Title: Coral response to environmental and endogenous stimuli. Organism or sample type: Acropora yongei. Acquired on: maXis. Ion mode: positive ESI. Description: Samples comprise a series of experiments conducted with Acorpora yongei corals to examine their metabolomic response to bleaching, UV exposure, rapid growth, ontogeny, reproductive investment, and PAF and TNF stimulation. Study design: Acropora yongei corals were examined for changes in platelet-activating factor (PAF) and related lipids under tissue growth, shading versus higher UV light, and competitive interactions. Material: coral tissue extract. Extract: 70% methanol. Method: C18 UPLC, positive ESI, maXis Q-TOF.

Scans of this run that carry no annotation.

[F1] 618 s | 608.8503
#mz	INTENSITY %
90.976	8.3
133.100	8.0
155.107	9.2
158.907	9.2
158.962	15.7
175.946	8.7
184.076	10.8
197.979	13.4
200.951	100.0
226.951	19.4
227.103	7.6
239.055	11.8
243.943	9.0
253.270	8.5
262.258	7.8
265.963	10.2
268.950	10.4
270.967	10.6
292.189	9.5
301.180	7.8
311.926	9.7
336.925	27.2
337.920	9.5
338.940	9.9
360.944	8.5
371.164	9.0
394.276	8.8
404.922	8.5
405.334	8.3
412.922	8.0
430.904	11.1
483.234	8.3
507.389	9.4
573.446	8.1
600.881	7.8
606.473	14.7

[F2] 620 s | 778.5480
#mz	INTENSITY %
158.962	23.3
174.938	19.2
185.081	15.5
191.108	16.0
200.951	16.3
226.950	100.0
226.988	14.0
228.947	16.3
242.933	19.5
243.934	13.4
265.967	13.4
362.934	13.1
363.928	13.1
378.870	12.8
401.932	18.1
404.936	13.7
420.870	14.0
421.322	13.4
430.926	18.1
469.941	16.9
500.885	14.6
502.887	16.9
503.404	14.6
504.066	12.5
504.356	15.5
504.888	12.8
506.858	16.9
570.853	14.3
573.173	13.7
577.522	16.3
579.887	12.5
583.886	14.0
643.544	14.3
692.929	13.1
715.442	13.7
776.526	12.8

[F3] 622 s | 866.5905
#mz	INTENSITY %
120.097	27.1
129.989	25.2
158.963	34.8
202.040	24.8
216.923	23.8
226.951	100.0
242.923	20.9
282.952	24.3
292.182	33.8
352.904	29.1
362.927	28.1
379.928	30.0
383.753	21.4
401.928	27.6
405.347	24.8
443.928	29.1
451.212	21.4
459.126	24.3
459.881	23.8
495.548	23.3
495.556	22.9
495.572	40.0
524.804	22.4
556.842	35.7
567.421	24.3
576.464	25.2
612.917	23.3
667.482	24.8
668.448	22.9
672.590	23.8
749.632	30.5
777.409	34.3
792.792	23.8
796.579	25.2
848.643	25.7
849.841	25.2

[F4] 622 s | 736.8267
#mz	INTENSITY %
129.980	14.4
158.971	23.0
159.965	12.5
200.955	16.3
216.933	14.4
220.027	14.4
226.952	76.0
227.947	17.2
228.951	14.1
262.990	17.9
284.995	20.4
326.878	12.5
336.939	16.9
349.113	14.4
354.279	15.3
362.927	100.0
370.340	14.7
401.932	13.4
427.194	19.2
430.916	16.3
432.397	13.7
437.290	17.6
446.910	13.7
447.895	17.9
447.941	20.4
456.937	12.8
463.850	16.6
463.896	16.0
466.542	16.0
500.941	12.8
537.938	15.3
557.866	17.2
558.872	15.6
603.459	19.2
646.444	12.8
718.878	15.0

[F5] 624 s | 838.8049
#mz	INTENSITY %
158.968	15.6
159.970	12.8
226.950	65.9
227.952	18.6
285.929	9.4
286.987	11.3
294.935	20.5
321.146	9.6
323.150	12.2
334.248	11.3
362.926	78.3
383.970	11.5
396.939	12.2
401.943	16.4
420.890	11.1
430.911	100.0
431.918	25.4
432.918	11.5
441.293	12.8
464.896	10.0
488.882	13.0
494.562	12.2
498.899	34.5
530.861	11.1
566.894	29.0
634.863	10.2
642.865	9.2
650.842	9.8
657.521	9.4
702.868	14.7
718.845	12.8
770.612	10.9
771.888	9.6
791.474	12.8
823.812	11.7
836.590	9.4

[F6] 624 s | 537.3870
#mz	INTENSITY %
129.987	27.5
159.970	33.3
197.973	36.8
200.949	71.3
221.980	24.0
226.948	40.4
246.222	28.7
265.964	100.0
266.957	27.5
274.199	28.7
277.173	32.2
277.223	32.2
298.910	29.8
311.223	26.9
333.950	31.0
336.938	39.7
352.897	25.1
362.924	20.5
366.893	22.2
393.264	24.6
399.286	29.2
401.919	31.6
404.912	28.1
405.414	25.7
433.150	22.2
434.352	38.6
465.883	24.0
468.249	22.2
468.805	21.6
489.809	21.0
497.032	24.6
502.879	29.8
504.492	21.6
534.435	37.4
535.320	76.6
535.461	28.7

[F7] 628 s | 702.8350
#mz	INTENSITY %
138.060	5.1
158.073	4.3
158.967	25.4
226.952	100.0
227.954	6.5
228.959	4.9
294.939	12.3
353.026	4.5
362.927	40.6
430.915	19.1
460.903	6.5
489.411	4.5
498.919	5.9
545.425	5.9
634.550	4.8
634.874	4.9
667.513	4.9

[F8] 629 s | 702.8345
#mz	INTENSITY %
158.968	7.2
226.953	100.0
227.956	7.2
228.957	6.6
294.942	23.2
362.928	16.2
363.934	4.9
364.977	4.3
430.924	5.8
432.922	4.0
447.909	4.1
497.241	4.0
517.394	4.6
566.882	4.0

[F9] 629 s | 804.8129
#mz	INTENSITY %
132.991	18.0
158.968	17.4
159.974	14.8
226.951	100.0
227.958	13.4
228.947	16.4
276.236	16.1
326.899	20.0
362.927	39.0
430.921	27.2
432.930	15.4
451.329	16.4
462.890	17.7
464.892	21.0
494.556	13.1
494.587	15.1
498.892	31.8
507.362	18.7
511.931	16.4
514.900	18.0
553.901	15.7
566.892	28.9
598.840	14.4
598.873	13.4
600.866	17.7
601.862	15.4
668.864	14.8
702.841	16.1
719.856	14.1
727.555	13.4
747.525	14.8
763.888	17.1
770.859	15.1
783.841	13.8
800.604	14.1
802.438	14.1

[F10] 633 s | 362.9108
#mz	INTENSITY %
90.977	42.0
158.964	100.0
217.041	22.0
226.948	29.3
230.058	10.7
235.096	23.3
255.069	27.3
317.210	32.7
324.368	34.7
344.237	25.3

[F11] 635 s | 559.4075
#mz	INTENSITY %
90.974	43.8
158.968	38.4
172.975	31.3
200.952	92.0
216.917	97.3
217.079	26.8
218.924	30.4
225.139	23.2
226.951	100.0
227.957	74.1
230.923	44.6
243.935	50.0
285.966	38.4
289.138	42.0
294.933	41.1
297.331	50.9
315.012	46.5
326.302	31.3
334.855	31.3
337.106	67.9
352.898	85.7
389.347	44.6
407.231	31.3
421.331	24.1
431.353	30.4
451.113	31.3
455.048	38.4
485.913	18.8
489.350	29.5
491.342	17.9
491.426	21.4
516.443	35.7
531.425	25.0
557.028	38.4
557.448	66.1
557.625	40.2

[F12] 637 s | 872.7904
#mz	INTENSITY %
158.963	17.3
226.951	100.0
294.935	24.9
307.151	15.3
317.177	13.0
353.256	12.5
362.919	49.9
363.929	17.0
366.149	13.9
391.939	12.7
393.289	24.6
394.302	16.4
429.697	12.2
430.914	23.5
437.313	13.0
446.879	13.6
462.803	14.7
462.868	12.2
471.371	12.7
494.557	14.7
494.587	14.7
500.908	14.2
505.336	13.0
567.896	13.0
596.895	12.2
601.518	13.3
612.994	13.3
636.884	14.5
651.867	15.6
666.839	15.9
667.858	12.7
736.822	12.2
838.822	20.7
839.848	17.6
869.250	11.9
870.559	12.5

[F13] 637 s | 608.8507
#mz	INTENSITY %
129.982	10.9
158.963	11.3
181.083	10.7
197.973	12.9
200.951	100.0
200.991	12.9
201.954	16.3
216.929	10.5
226.951	44.4
247.216	13.9
265.960	34.4
267.062	12.4
268.942	10.5
268.973	18.5
270.983	12.9
271.979	12.6
292.931	13.7
298.179	14.6
301.204	10.9
336.925	13.5
371.148	10.2
375.940	12.0
404.911	13.3
417.346	10.2
433.369	11.5
435.879	16.8
446.901	10.5
469.356	12.0
485.353	10.9
487.306	12.4
488.361	10.5
491.382	11.3
574.467	11.1
575.460	10.7
605.376	12.4
605.513	18.5

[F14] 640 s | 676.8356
#mz	INTENSITY %
130.955	22.9
153.048	15.8
158.965	14.8
159.967	16.1
197.969	14.2
200.951	33.5
226.949	56.4
240.972	12.9
242.925	24.8
250.156	14.2
265.959	26.1
268.950	17.1
318.238	18.4
336.925	100.0
336.971	13.9
337.920	27.1
362.932	23.5
379.917	16.8
379.944	16.8
404.875	19.7
404.921	29.0
406.947	13.9
430.912	14.5
469.919	14.2
469.927	14.5
472.903	34.8
495.564	13.2
515.902	17.1
532.384	15.5
540.878	16.1
608.488	14.5
613.363	17.7
642.425	17.1
651.867	26.1
673.478	16.8
674.420	16.8

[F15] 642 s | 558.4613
#mz	INTENSITY %
123.081	48.7
125.041	40.7
158.965	43.4
162.936	48.7
177.027	50.4
200.955	78.7
216.920	100.0
217.933	41.6
218.923	49.5
226.952	61.1
230.931	46.0
252.270	31.0
268.140	27.4
276.922	34.5
277.184	27.4
298.919	29.2
301.222	56.6
316.194	38.9
365.157	31.8
367.076	33.6
406.348	34.5
434.875	47.8
463.036	27.4
491.471	50.4
499.262	32.7
519.324	42.5
522.308	65.5
540.468	73.4
555.457	31.8
556.425	38.9
556.602	30.1
556.898	24.8

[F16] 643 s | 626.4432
#mz	INTENSITY %
129.986	6.2
158.963	6.7
160.967	4.5
184.072	4.2
195.064	5.4
200.951	5.6
216.925	12.8
218.926	4.9
226.953	12.5
294.939	5.5
297.028	5.2
309.171	4.7
310.923	4.3
311.303	4.1
336.921	5.9
341.354	4.7
353.132	4.7
357.021	4.5
420.881	4.6
434.882	4.2
445.071	4.4
558.492	100.0
559.388	5.3
559.491	37.1
560.493	8.9
562.493	4.8
564.923	4.4
623.392	7.2

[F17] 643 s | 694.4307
#mz	INTENSITY %
158.003	9.1
158.968	10.6
159.971	9.3
168.993	7.7
176.010	8.2
200.962	7.5
216.927	8.3
226.952	22.9
243.940	7.4
249.162	8.2
265.976	7.8
277.245	7.8
284.899	9.6
336.925	12.3
352.919	8.2
352.986	7.7
353.053	9.1
420.904	9.5
425.142	9.1
430.914	8.3
434.877	7.7
437.175	10.1
446.900	14.1
450.356	9.0
478.880	12.4
499.910	7.5
511.916	7.7
556.455	8.3
556.633	8.5
558.484	100.0
559.492	42.5
560.494	24.5
572.846	7.7
591.452	8.0
653.093	7.4
691.458	8.7

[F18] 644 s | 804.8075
#mz	INTENSITY %
90.976	18.3
120.987	12.4
158.967	13.3
200.945	12.1
226.954	100.0
265.964	13.1
267.116	12.8
362.932	25.2
390.368	12.4
404.924	12.8
430.908	33.3
432.924	12.6
438.204	14.3
449.951	12.8
457.935	14.7
465.229	12.4
494.571	11.2
495.555	14.0
498.902	17.1
515.924	19.2
531.457	11.6
533.464	12.4
559.487	22.1
600.840	12.8
605.150	13.1
626.809	12.4
634.881	15.9
664.546	15.0
671.361	12.4
696.834	13.5
702.841	12.4
702.859	11.9
735.173	13.1
735.525	11.6
786.599	12.4
802.362	11.6

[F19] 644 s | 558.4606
#mz	INTENSITY %
132.981	22.8
148.934	41.6
158.968	69.8
193.048	25.5
200.947	27.5
216.925	87.9
226.954	100.0
227.953	24.8
243.953	45.7
264.931	22.1
265.965	36.3
284.918	26.2
285.113	36.9
289.157	32.9
298.916	26.2
336.925	28.9
354.902	23.5
372.162	36.9
387.145	21.5
404.006	28.2
417.364	24.2
422.188	30.9
452.821	31.5
461.369	32.2
470.299	35.6
494.309	22.8
521.819	46.3
536.159	27.5
541.472	35.6
554.718	23.5
555.356	34.9

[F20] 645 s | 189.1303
#mz	INTENSITY %
105.950	16.9
108.906	9.5
117.068	14.5
121.088	17.5
131.072	9.5
134.098	100.0
134.141	13.9
134.164	5.3
135.104	17.5
136.077	13.0
146.103	18.6
148.114	10.1
149.122	67.4
150.121	32.0
150.138	18.3
160.116	18.0
173.110	13.0
174.125	11.5
175.132	17.5

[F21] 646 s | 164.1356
#mz	INTENSITY %
81.091	7.6
91.069	8.0
93.072	5.6
106.906	7.6
107.075	9.0
119.083	6.4
120.080	19.9
121.091	9.9
122.006	4.1
122.098	7.4
132.080	5.3
133.080	7.8
134.097	100.0
135.103	78.1
136.106	14.2
146.095	6.5
148.112	13.9
148.135	9.0
149.119	18.7
150.094	7.2
150.118	9.4

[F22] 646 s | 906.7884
#mz	INTENSITY %
216.920	9.7
226.950	55.0
227.951	7.7
228.963	8.8
242.923	8.6
297.029	8.6
311.922	7.4
362.928	41.4
430.914	100.0
432.931	9.0
434.318	7.6
469.928	9.7
472.907	11.5
495.839	8.3
498.905	48.6
499.951	7.7
502.875	7.7
557.879	10.8
558.486	9.5
566.894	25.7
567.896	9.7
568.895	10.1
634.889	16.2
693.398	7.6
702.836	8.6
740.953	7.6
760.842	7.6
770.876	7.9
796.437	11.5
836.675	8.8
838.862	8.1
839.711	7.4
851.749	7.7
892.529	7.6
902.576	9.9
903.933	8.5

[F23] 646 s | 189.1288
#mz	INTENSITY %
121.078	16.3
134.096	100.0
135.098	33.5
144.084	15.3
145.084	20.8
146.100	17.2
148.114	14.1
149.120	84.7
149.198	6.4
150.123	14.7
159.092	10.5
160.116	20.8
161.109	13.4
162.126	15.0
172.105	13.4
173.101	18.2
174.095	7.0
174.116	14.4
174.140	16.0

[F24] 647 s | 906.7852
#mz	INTENSITY %
158.965	12.0
216.929	14.4
226.949	66.7
227.952	9.8
267.111	11.1
270.976	9.1
283.016	11.1
294.939	20.2
362.924	64.5
362.984	9.8
363.928	13.1
430.912	100.0
431.936	16.9
432.919	16.4
465.222	10.0
473.903	9.3
498.903	38.5
499.142	9.3
499.906	28.2
500.906	13.3
557.034	9.8
563.846	9.6
566.893	37.8
567.898	11.1
599.515	11.8
633.494	9.3
634.878	27.8
701.456	10.2
702.858	9.3
704.468	11.6
760.815	13.8
770.832	9.6
835.841	10.2
847.446	13.5
902.546	11.8
904.862	9.3

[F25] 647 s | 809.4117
#mz	INTENSITY %
129.994	13.6
197.987	17.6
200.964	27.3
226.949	100.0
243.948	13.6
265.970	15.8
323.261	17.3
336.921	55.5
362.922	44.0
366.904	17.0
376.315	16.1
401.934	17.3
404.913	31.5
407.894	17.0
430.920	13.9
447.916	30.0
469.930	14.6
472.912	48.8
482.363	16.1
498.899	15.2
498.929	26.4
505.883	16.4
540.886	13.3
543.472	14.6
583.879	13.3
607.499	13.3
659.727	14.6
666.852	13.6
675.493	15.2
711.161	15.8
714.514	13.6
791.526	13.3
793.306	14.6
794.422	17.6
805.488	13.0
806.505	16.4

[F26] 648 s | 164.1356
#mz	INTENSITY %
94.063	5.6
105.023	10.4
105.068	7.9
106.064	8.2
107.070	7.6
116.055	7.6
118.067	7.5
120.079	45.7
121.084	7.2
122.083	6.3
133.068	7.0
134.096	99.6
135.103	100.0
135.128	10.7
135.874	4.1
136.109	30.8
137.102	5.3
146.100	6.9
147.186	5.0
148.004	4.9
148.086	6.3
148.112	9.8
149.120	16.8
150.122	8.2
162.121	9.6

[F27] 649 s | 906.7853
#mz	INTENSITY %
90.975	8.1
158.960	17.1
226.951	39.5
227.946	6.8
228.950	7.0
265.960	7.4
294.936	14.4
295.935	7.8
296.942	8.3
303.730	8.4
362.928	46.3
363.935	8.4
404.908	8.3
430.913	100.0
431.909	14.5
431.940	7.3
460.263	6.8
494.567	17.7
496.809	7.6
498.895	51.7
499.882	7.7
500.936	7.0
561.475	6.8
566.883	20.8
566.931	7.8
632.400	7.7
634.872	7.7
712.502	6.7
723.492	7.6
770.869	7.4
771.881	8.3
772.389	7.7
774.371	6.7
774.875	6.7
778.119	8.6
891.540	7.4

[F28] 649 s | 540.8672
#mz	INTENSITY %
129.989	20.4
134.994	18.2
140.039	16.7
158.961	18.9
197.969	11.4
200.952	100.0
201.954	11.0
221.967	14.8
226.946	36.4
227.955	21.6
261.114	17.4
265.954	14.8
265.976	22.3
266.961	14.0
268.935	39.0
281.045	21.6
281.296	16.3
310.096	11.4
310.941	16.3
314.270	15.5
334.971	11.7
336.925	73.5
337.058	17.8
337.936	11.0
362.937	21.2
378.922	18.6
379.916	19.3
404.917	16.7
448.946	11.0
463.887	13.6
472.919	17.4
475.176	18.9
497.306	13.6
499.407	14.8
521.238	15.2
538.236	15.5

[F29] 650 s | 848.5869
#mz	INTENSITY %
137.062	41.7
158.959	40.8
200.952	40.8
218.921	57.3
226.949	100.0
242.919	60.2
319.265	40.8
325.138	45.6
333.124	42.7
336.912	47.6
352.900	41.7
368.880	53.4
370.131	43.7
371.887	38.8
390.348	41.7
423.806	38.8
430.920	99.0
442.887	58.2
446.887	50.5
447.906	40.8
473.906	39.8
494.554	52.4
495.400	39.8
515.886	67.0
566.898	44.6
574.475	52.4
588.484	39.8
684.818	44.6
716.471	39.8
720.888	49.5
771.682	39.8
782.589	61.1
783.567	51.4
786.743	47.6
830.794	45.6
846.626	61.1

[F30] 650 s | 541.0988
#mz	INTENSITY %
107.968	26.0
123.074	23.5
129.987	30.5
130.987	23.0
132.983	22.5
140.955	24.5
158.960	39.5
175.953	25.0
200.951	100.0
204.938	28.0
210.967	12.0
215.106	27.5
221.878	20.5
226.952	50.0
234.976	28.0
243.941	12.5
265.964	44.5
266.984	27.5
270.982	24.0
277.136	22.5
281.300	10.5
283.283	13.0
293.025	27.0
296.165	25.0
303.227	21.5
313.270	26.0
337.102	19.5
339.075	12.0
362.928	15.5
393.133	21.5
407.118	17.5
506.854	14.0
538.592	10.5
539.234	15.5
539.386	13.5
539.530	23.0

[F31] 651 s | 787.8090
#mz	INTENSITY %
158.961	24.4
184.067	17.7
188.930	17.1
216.929	13.8
226.950	100.0
243.939	13.8
275.278	18.2
285.068	13.5
290.133	18.5
294.935	27.6
310.920	13.5
311.932	15.9
311.937	15.3
362.928	27.1
375.943	16.5
378.921	24.4
379.908	13.8
393.283	15.6
403.368	16.2
404.911	17.9
431.911	13.8
446.895	29.1
447.906	16.8
469.919	14.1
472.904	15.9
498.905	16.2
514.951	14.7
540.890	15.6
625.832	13.5
660.789	13.2
666.835	14.4
685.511	13.5
716.469	16.5
725.534	16.2
726.519	18.5
744.843	14.7

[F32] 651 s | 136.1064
#mz	INTENSITY %
91.056	5.7
106.065	19.4
107.069	4.3
118.064	7.0
120.080	67.3
121.087	100.0
122.092	11.2
134.096	15.4

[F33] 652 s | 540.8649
#mz	INTENSITY %
135.121	15.6
158.964	19.6
175.109	15.6
200.952	100.0
202.999	18.3
207.163	11.9
226.951	43.7
242.922	11.0
257.109	10.4
265.956	28.4
266.973	18.3
268.933	17.7
269.124	19.3
282.275	11.0
294.936	19.3
299.254	14.7
310.911	14.4
323.148	11.3
336.925	48.6
337.065	13.1
338.949	14.7
362.937	14.7
378.912	15.9
379.889	13.8
379.916	10.7
421.358	9.5
430.909	13.8
447.926	11.9
475.405	12.5
476.365	15.3
499.375	21.1
515.352	10.4
523.461	14.7
538.427	14.7
538.604	17.4
539.344	11.9

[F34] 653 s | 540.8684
#mz	INTENSITY %
129.984	15.5
134.998	16.4
158.961	13.5
198.953	15.2
200.952	100.0
200.999	13.2
201.965	15.5
202.953	12.0
203.058	12.0
215.983	18.4
226.955	17.8
237.846	14.3
242.912	14.3
262.031	7.6
265.970	22.5
270.985	18.1
300.312	14.6
309.150	14.6
328.129	13.2
330.839	12.9
335.190	9.1
336.923	31.3
338.935	17.0
357.174	11.1
381.127	7.9
401.941	16.4
404.915	7.9
434.887	12.6
446.916	7.9
448.158	12.3
451.251	19.6
456.249	8.8
472.909	12.9
498.273	12.0
523.530	11.4
540.870	10.2

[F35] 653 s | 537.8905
#mz	INTENSITY %
123.083	15.8
129.988	21.1
158.964	13.6
181.085	11.3
197.973	11.3
198.919	5.8
199.006	7.0
200.950	100.0
201.202	4.8
201.996	4.3
202.953	10.8
214.138	4.8
221.979	7.3
226.951	35.2
231.922	12.1
233.188	9.3
242.922	13.8
249.929	9.3
263.977	4.5
264.971	16.3
265.961	28.1
268.158	16.8
277.139	11.3
278.250	7.0
281.276	12.6
298.917	15.3
300.902	13.1
310.920	14.8
311.008	7.3
368.910	9.5
386.997	5.5
535.169	7.3
535.316	12.3
535.413	14.8
535.474	16.8
535.818	8.5

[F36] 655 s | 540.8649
#mz	INTENSITY %
106.956	8.5
129.985	12.8
174.942	7.7
200.952	100.0
216.066	10.1
226.950	11.2
255.111	7.0
263.165	12.0
265.964	19.3
266.963	7.2
268.938	8.8
268.969	9.9
270.977	11.5
286.118	11.9
330.128	7.9
336.034	12.8
336.932	33.8
346.949	7.2
361.194	7.4
363.000	8.5
379.923	6.3
403.178	7.4
426.931	10.6
430.929	6.7
447.891	7.7
447.929	6.1
451.808	6.3
485.389	5.9
497.375	6.7
498.903	7.6
502.499	8.5
512.932	7.2
538.428	8.3
538.443	8.1
538.590	7.4
540.864	11.5

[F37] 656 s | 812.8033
#mz	INTENSITY %
135.003	16.8
150.128	72.2
151.146	21.1
158.966	21.8
200.954	19.8
226.954	100.0
265.996	18.8
270.980	16.1
362.923	19.5
377.285	16.4
401.948	17.4
404.913	35.2
430.919	41.6
446.927	20.8
469.936	31.2
469.964	21.8
474.950	16.1
475.044	16.8
498.903	26.9
540.893	36.2
541.900	20.8
545.935	16.8
562.875	18.5
566.885	17.1
582.880	17.4
605.910	16.8
608.895	45.6
608.963	15.8
616.476	17.1
634.869	22.1
673.139	19.5
673.898	17.8
674.875	16.4
676.879	28.5
678.896	23.5
679.448	15.8

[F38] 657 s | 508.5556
#mz	INTENSITY %
107.967	95.5
130.001	82.0
141.048	38.2
165.093	55.1
165.126	51.7
167.014	43.8
223.118	67.4
238.955	40.4
242.286	60.7
270.320	59.6
315.905	57.3
341.162	70.8
371.158	19.1
373.189	21.3
402.301	55.1
469.321	38.2
470.399	25.8
474.327	67.4
492.317	25.8
502.312	42.7
505.331	42.7
506.518	21.3
506.571	100.0
506.616	48.3

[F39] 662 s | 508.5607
#mz	INTENSITY %
111.118	54.5
121.058	75.7
129.987	68.2
135.052	54.5
146.943	65.1
148.152	59.1
158.962	54.5
160.970	71.2
171.096	80.3
191.108	65.1
200.952	78.8
217.087	43.9
226.953	75.7
229.047	57.6
242.283	89.4
246.906	93.9
256.299	100.0
298.894	71.2
404.809	30.3
505.310	43.9
506.469	77.3
506.550	93.9
506.998	62.1

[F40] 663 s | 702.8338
#mz	INTENSITY %
158.964	14.1
226.951	100.0
226.989	4.2
227.955	10.4
294.938	12.1
362.927	27.1
430.907	21.9
498.902	6.5
565.459	4.1
566.895	5.4
